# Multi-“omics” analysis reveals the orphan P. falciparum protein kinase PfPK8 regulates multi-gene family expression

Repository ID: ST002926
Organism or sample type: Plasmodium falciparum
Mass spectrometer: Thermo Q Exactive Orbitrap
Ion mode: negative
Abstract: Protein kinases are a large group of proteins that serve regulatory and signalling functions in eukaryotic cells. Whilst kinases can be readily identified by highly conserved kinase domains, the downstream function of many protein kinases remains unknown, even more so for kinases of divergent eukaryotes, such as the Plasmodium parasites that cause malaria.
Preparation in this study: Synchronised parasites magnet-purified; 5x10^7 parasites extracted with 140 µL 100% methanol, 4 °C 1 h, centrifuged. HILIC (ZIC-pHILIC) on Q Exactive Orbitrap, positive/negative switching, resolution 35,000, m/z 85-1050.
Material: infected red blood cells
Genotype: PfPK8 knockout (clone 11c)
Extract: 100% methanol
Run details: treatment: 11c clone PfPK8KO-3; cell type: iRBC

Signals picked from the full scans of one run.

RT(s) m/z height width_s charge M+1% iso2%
1577 185.971 2.8e5 20 - - -
1577 613.298 2.6e5 12 - - -
1577 860.047 2.3e5 8 - - -
1578 873.378 2.0e5 24 - - -
1578 966.013 1.8e5 8 - - -
1578 944.021 1.7e5 12 - - -
1578 122.952 1.6e5 13 - - -
1578 895.368 1.4e5 10 - - -
1578 1003.671 6.5e4 11 - - -
1579 866.715 1.3e5 7 - - -
1579 754.416 1.1e5 4 - - -
1579 686.777 1.1e5 8 - - -
1580 838.058 2.0e5 11 - - -
1580 294.931 1.4e5 4 - - -
1580 180.958 1.2e5 29 - - -
1580 661.450 1.0e5 8 - - -
1580 746.753 1.0e5 8 - - -
1580 917.723 5.2e4 4 - - -
1580 112.977 2.0e5 12 - - -
1580 206.927 1.1e5 6 - - -
1580 767.746 8.6e4 7 - - -
1580 825.228 6.9e4 6 - - -
1580 144.991 6.4e4 4 - - -
1582 144.987 9.8e4 9 - - -
1582 878.208 6.7e4 3 - - -
1583 144.963 7.4e4 7 - - -
1583 833.738 6.9e4 7 - - -
1584 112.994 2.4e5 19 - - -
1584 185.112 6.9e4 115 - - -
1584 131.091 6.8e4 39 - - -
1584 939.700 6.4e4 8 - - -
1584 1116.640 5.8e4 7 - - -
1584 739.761 5.7e4 5 - - -
1584 919.697 4.6e4 7 - - -
1585 156.943 1.0e5 24 - - -
1585 222.915 6.6e4 21 - - -
1585 91.040 4.7e4 38 - - -
1586 972.677 5.6e4 4 - - -
1587 100.979 5.3e4 11 - - -
1589 417.855 7.1e4 14 - - -
1589 515.829 6.1e4 12 1 32 -
1589 96.960 6.0e4 36 - - -
1589 94.993 5.1e4 25 - - -
1590 356.885 1.2e5 12 2 25 -
1590 303.903 1.2e5 11 - - -
1590 495.836 1.0e5 13 1 23 -
1590 409.867 9.7e4 11 2 31 -
1590 397.859 9.5e4 11 - - -
1590 450.842 7.1e4 12 - - -
1590 292.911 5.2e4 10 - - -
1590 523.818 5.2e4 10 - - -
1591 112.994 1.9e5 5 - - -
1591 96.970 1.4e5 24 - - -
1591 336.888 1.2e5 11 2 23 -
1591 250.921 1.1e5 16 - - -
1591 364.873 9.5e4 12 - - -
1591 291.895 9.0e4 11 - - -
1591 344.877 9.0e4 12 - - -
1591 442.853 8.5e4 10 1 16 -
1591 462.847 6.8e4 10 - - -
1591 311.892 6.3e4 10 - - -
1591 840.700 4.7e4 10 - - -
1592 352.894 5.9e4 11 1 14 -
1592 503.823 4.6e4 8 1 26 -
1593 375.868 5.8e4 11 - - -
1593 283.906 5.2e4 11 - - -
1593 418.865 4.9e4 10 - - -
1594 355.873 7.9e4 12 - - -
1594 408.855 7.0e4 13 - - -
1594 522.806 6.9e4 10 - - -
1594 394.849 6.0e4 11 - - -
1594 328.878 5.6e4 12 - - -
1594 434.842 4.5e4 12 - - -
1595 112.978 1.8e5 9 - - -
1595 112.997 1.0e5 12 - - -
1595 628.771 5.5e4 9 - - -
1595 500.817 5.3e4 11 - - -
1596 416.842 1.7e5 9 - - -
1596 456.834 7.4e4 10 - - -
1596 352.863 5.2e4 7 - - -
1598 310.878 2.1e5 8 - - -
1598 350.870 1.5e5 9 - - -
1598 90.971 8.7e4 20 - - -
1599 244.906 2.5e5 8 - - -
1599 432.816 1.2e5 6 - - -
1599 366.844 1.0e5 6 - - -
1599 262.906 6.5e4 11 - - -
1599 410.823 4.8e4 7 - - -
1599 516.792 4.7e4 6 - - -
1600 326.852 1.7e5 7 - - -
1600 112.977 1.6e5 8 - - -
1600 448.790 7.9e4 6 - - -
1600 532.767 5.0e4 4 - - -
1601 260.880 2.1e5 7 - - -
1601 382.818 8.6e4 6 - - -
1602 342.825 1.6e5 8 - - -
1602 156.952 1.0e5 20 - - -
1602 464.764 9.4e4 6 - - -
1602 304.870 5.0e4 7 - - -
1602 564.715 4.8e4 6 - - -
1603 200.942 1.6e5 20 - - -
1603 480.737 7.9e4 7 - - -
1603 398.792 7.4e4 7 - - -
1603 143.083 5.1e4 43 - - -
1604 276.854 2.3e5 27 - - -
1604 458.755 6.7e4 15 - - -
1604 580.691 5.8e4 7 - - -
1605 420.801 1.0e5 20 - - -
1605 496.712 9.7e4 22 - - -
1605 414.766 8.6e4 22 - - -
1605 596.666 7.2e4 13 - - -
1605 520.758 6.1e4 12 - - -
1605 558.711 5.9e4 10 1 43 37
1606 112.994 2.0e5 19 - - -
1608 658.668 6.2e4 15 - - -
1609 138.942 3.8e5 30 - - -
1610 116.968 3.0e5 8 - - -
1610 160.963 1.6e5 8 - - -
1610 278.852 5.3e4 23 - - -
1610 567.697 4.7e4 5 1 32 -
1610 675.647 5.3e4 9 - - -
1613 89.024 2.5e5 43 - - -
1613 112.994 1.7e5 7 - - -
1613 320.844 1.3e5 24 - - -
1613 222.885 9.1e4 27 - - -
1613 644.643 5.3e4 13 - - -
1613 296.824 5.2e4 10 - - -
1614 116.971 3.7e5 11 - - -
1614 160.936 3.3e5 12 - - -
1614 112.977 2.3e5 10 - - -
1614 182.931 2.0e5 32 - - -
1614 358.799 1.8e5 41 - - -
1614 236.836 1.6e5 14 - - -
1614 112.996 1.4e5 4 - - -
1614 236.893 1.1e5 12 - - -
1614 812.556 9.0e4 17 - - -
1614 652.596 8.6e4 17 - - -
1614 154.902 7.9e4 6 - - -
1614 200.921 7.3e4 13 - - -
1614 738.642 7.2e4 13 - - -
1614 456.751 4.8e4 9 - - -
1615 121.041 1.1e5 129 - - -
1615 198.924 8.3e4 14 - - -
1615 555.709 8.0e4 8 - - -
1615 340.814 7.6e4 15 - - -
1615 236.829 7.4e4 12 - - -
1615 154.929 7.1e4 8 - - -
1615 814.554 6.2e4 19 - - -
1615 626.665 6.1e4 5 - - -
1615 244.911 5.8e4 12 - - -
1615 890.467 5.5e4 13 - - -
1615 788.512 4.7e4 18 - - -
1615 139.976 2.4e5 19 - - -
1615 182.910 2.2e5 13 - - -
1615 218.914 1.8e5 15 - - -
1615 476.727 1.6e5 18 - - -
1615 736.644 1.3e5 17 - - -
1615 94.980 1.0e5 54 - - -
1615 320.823 9.0e4 10 - - -
1615 624.665 7.8e4 14 - - -
1615 134.970 7.6e4 23 - - -
1615 568.653 7.2e4 19 - - -
1615 360.798 6.9e4 24 - - -
1615 852.510 6.0e4 20 - - -
1615 505.730 5.0e4 23 - - -
1615 705.645 4.6e4 10 - - -
1617 512.685 4.2e5 16 - - -
1617 172.926 4.0e5 19 - - -
1617 474.729 3.5e5 17 - - -
1617 636.688 2.3e5 21 1 23 61
1617 300.860 2.0e5 15 - - -
1617 514.682 2.0e5 18 - - -
1617 676.641 1.8e5 15 - - -
1617 360.862 1.6e5 14 - - -
1617 400.816 1.5e5 15 - - -
1617 130.975 1.5e5 26 - - -
1617 242.895 1.3e5 14 - - -
1617 392.784 1.1e5 16 - - -
1617 598.732 9.7e4 14 - - -
1617 172.917 9.7e4 30 - - -
1617 525.708 9.6e4 13 - - -
1617 774.600 8.3e4 17 1 47 -
1617 556.707 7.4e4 16 - - -
1617 102.963 7.2e4 9 - - -
1617 500.774 6.6e4 14 - - -
1617 694.621 6.4e4 12 - - -
1617 570.651 6.0e4 9 - - -
1617 600.730 5.7e4 11 - - -
1617 678.641 4.9e4 15 - - -
1617 282.867 4.8e4 6 - - -
1617 486.753 4.6e4 12 - - -
1618 536.730 4.0e5 16 1 15 46
1618 294.826 3.9e5 15 - - -
1618 432.738 2.2e5 15 - - -
1618 712.599 1.5e5 20 1 40 75
1618 240.857 1.3e5 15 - - -
1618 650.597 1.2e5 20 - - -
1618 625.664 8.5e4 10 - - -
1618 238.886 6.5e4 27 - - -
1618 888.468 6.0e4 18 - - -
